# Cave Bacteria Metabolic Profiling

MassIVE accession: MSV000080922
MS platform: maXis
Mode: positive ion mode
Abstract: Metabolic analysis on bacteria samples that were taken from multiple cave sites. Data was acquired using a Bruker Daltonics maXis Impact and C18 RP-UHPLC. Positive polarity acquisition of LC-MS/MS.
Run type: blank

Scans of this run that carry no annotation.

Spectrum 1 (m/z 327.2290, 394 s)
68.0210 (13%),
93.0697 (8%),
103.0743 (8%),
107.0883 (12%),
121.0116 (9%),
130.1225 (9%),
132.9951 (9%),
135.1135 (8%),
149.1345 (9%),
151.0266 (8%),
157.0970 (10%),
164.1465 (9%),
169.1010 (12%),
173.1548 (12%),
196.9743 (10%),
208.9597 (11%),
211.1087 (8%),
213.0511 (9%),
213.1294 (11%),
221.1282 (10%),
233.0277 (8%),
239.1848 (9%),
240.8820 (8%),
240.9715 (8%),
251.0474 (9%),
253.0481 (8%),
256.2646 (8%),
265.1320 (8%),
286.2839 (10%),
287.1395 (10%),
303.2786 (9%),
307.2205 (8%),
325.2127 (24%),
325.2674 (14%),
325.3606 (9%),
327.2285 (100%)

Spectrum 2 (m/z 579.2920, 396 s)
124.1143 (4%),
170.1001 (3%),
198.8667 (3%),
201.0563 (4%),
221.1133 (3%),
244.0854 (4%),
249.1674 (4%),
250.8583 (4%),
258.1299 (4%),
263.1643 (4%),
277.1300 (3%),
277.2123 (4%),
287.1359 (5%),
287.2403 (5%),
287.7762 (4%),
295.2014 (5%),
301.1407 (100%),
302.1459 (18%),
302.2096 (4%),
303.1633 (3%),
307.1643 (5%),
313.0589 (5%),
317.2723 (5%),
323.2198 (4%),
325.2215 (3%),
327.2280 (22%),
336.1874 (4%),
337.1831 (4%),
341.2073 (4%),
345.2018 (4%),
345.2397 (3%),
354.1747 (4%),
357.1699 (5%),
453.3360 (6%),
577.3697 (3%),
577.4290 (4%)

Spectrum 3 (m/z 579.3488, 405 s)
131.0331 (7%),
160.0793 (6%),
168.0426 (7%),
181.1118 (7%),
184.1041 (9%),
199.0264 (8%),
213.0972 (9%),
251.0376 (8%),
266.1725 (8%),
269.0037 (7%),
292.2356 (7%),
295.1262 (9%),
299.1625 (7%),
301.1435 (21%),
310.3075 (7%),
315.1472 (9%),
315.1972 (7%),
323.2554 (8%),
325.2204 (9%),
327.2300 (15%),
355.0204 (7%),
355.1740 (8%),
401.2990 (7%),
407.7074 (8%),
411.2067 (10%),
439.2520 (9%),
449.2145 (6%),
454.2420 (9%),
493.2277 (12%),
508.2169 (8%),
576.3668 (6%),
576.4078 (12%),
576.8823 (7%),
577.3459 (7%),
577.4236 (11%),
579.3476 (100%)

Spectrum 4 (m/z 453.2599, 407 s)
109.1010 (8%),
119.0840 (11%),
151.0239 (11%),
155.0368 (15%),
156.0731 (9%),
164.1157 (13%),
175.0508 (10%),
195.0615 (10%),
195.1369 (10%),
205.1410 (8%),
215.1128 (13%),
217.1555 (12%),
227.0601 (9%),
237.1665 (10%),
237.2152 (8%),
241.2149 (11%),
245.1205 (9%),
261.1590 (9%),
264.1098 (11%),
282.1723 (13%),
285.1284 (9%),
289.1872 (9%),
305.1190 (12%),
312.2995 (8%),
330.2112 (10%),
341.2318 (12%),
346.2216 (9%),
358.1508 (11%),
380.1774 (10%),
383.2571 (8%),
397.2039 (14%),
413.3740 (9%),
416.3092 (9%),
417.3684 (10%),
451.2984 (9%),
453.2627 (100%)

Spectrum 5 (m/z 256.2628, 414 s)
97.0599 (7%),
100.0753 (8%),
100.9581 (6%),
105.0695 (5%),
107.0902 (8%),
116.1223 (8%),
117.0946 (5%),
119.9533 (6%),
125.0994 (7%),
128.9888 (6%),
130.1246 (6%),
134.9529 (7%),
139.1320 (6%),
142.9800 (6%),
144.1348 (6%),
145.1176 (8%),
145.9569 (6%),
152.1497 (5%),
157.9787 (5%),
158.9778 (12%),
158.9959 (7%),
159.9862 (6%),
167.0392 (7%),
170.0948 (7%),
173.0944 (6%),
184.9871 (6%),
187.9813 (7%),
193.1009 (6%),
197.1324 (7%),
201.1323 (6%),
205.9989 (6%),
210.8948 (9%),
212.2479 (6%),
225.0677 (6%),
253.0763 (6%),
256.2622 (100%)

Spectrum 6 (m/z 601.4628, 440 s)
104.0088 (8%),
159.0824 (9%),
184.8900 (9%),
186.8928 (10%),
202.8248 (8%),
212.1034 (10%),
229.1720 (9%),
239.9790 (7%),
240.9499 (9%),
254.0389 (8%),
277.2097 (9%),
295.1847 (9%),
298.9464 (9%),
304.8939 (8%),
315.2047 (14%),
315.2330 (9%),
317.2408 (8%),
319.2230 (8%),
321.2349 (12%),
327.2317 (8%),
329.7857 (8%),
343.2328 (7%),
384.9407 (7%),
386.6820 (8%),
420.7302 (7%),
428.8294 (8%),
429.1423 (7%),
431.2656 (7%),
445.7924 (9%),
466.0878 (9%),
543.1828 (9%),
556.1146 (10%),
559.3443 (7%),
560.3037 (9%),
586.5530 (7%),
601.4616 (100%)

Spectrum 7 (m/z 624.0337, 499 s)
269.9358 (3%),
331.9524 (2%),
393.9698 (3%),
413.9806 (2%),
455.9876 (4%),
475.9913 (6%),
477.9866 (6%),
540.0053 (13%),
541.0046 (2%),
558.0178 (5%),
622.0299 (100%),
622.1451 (3%),
624.0323 (3%)

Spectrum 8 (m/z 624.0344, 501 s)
274.9321 (2%),
331.9534 (2%),
373.9627 (2%),
393.9704 (4%),
413.9762 (4%),
415.9725 (3%),
455.9870 (5%),
475.9938 (3%),
477.9884 (6%),
540.0051 (11%),
541.0106 (2%),
558.0153 (6%),
622.0289 (100%),
624.0364 (4%)

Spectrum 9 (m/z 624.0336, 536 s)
269.9365 (2%),
351.9636 (2%),
393.9673 (3%),
413.9734 (4%),
415.9708 (2%),
455.9868 (5%),
475.9944 (3%),
477.9895 (6%),
540.0059 (12%),
541.0109 (3%),
558.0177 (5%),
622.0297 (100%),
624.0387 (3%)

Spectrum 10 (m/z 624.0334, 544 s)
331.9526 (2%),
393.9706 (3%),
413.9760 (4%),
455.9878 (5%),
475.9941 (3%),
477.9889 (7%),
540.0056 (12%),
541.0090 (3%),
558.0156 (8%),
622.0297 (100%),
624.0340 (2%)

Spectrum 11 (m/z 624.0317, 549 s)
393.9704 (4%),
413.9738 (3%),
415.9715 (2%),
455.9872 (4%),
475.9903 (4%),
477.9872 (7%),
540.0046 (18%),
558.0145 (7%),
622.0294 (100%),
624.0321 (5%)

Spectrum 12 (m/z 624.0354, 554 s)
331.9538 (5%),
373.9632 (2%),
393.9683 (4%),
413.9789 (4%),
415.9718 (3%),
455.9870 (3%),
475.9927 (4%),
477.9888 (8%),
540.0052 (13%),
541.0054 (3%),
558.0159 (5%),
622.0293 (100%),
624.0337 (4%)
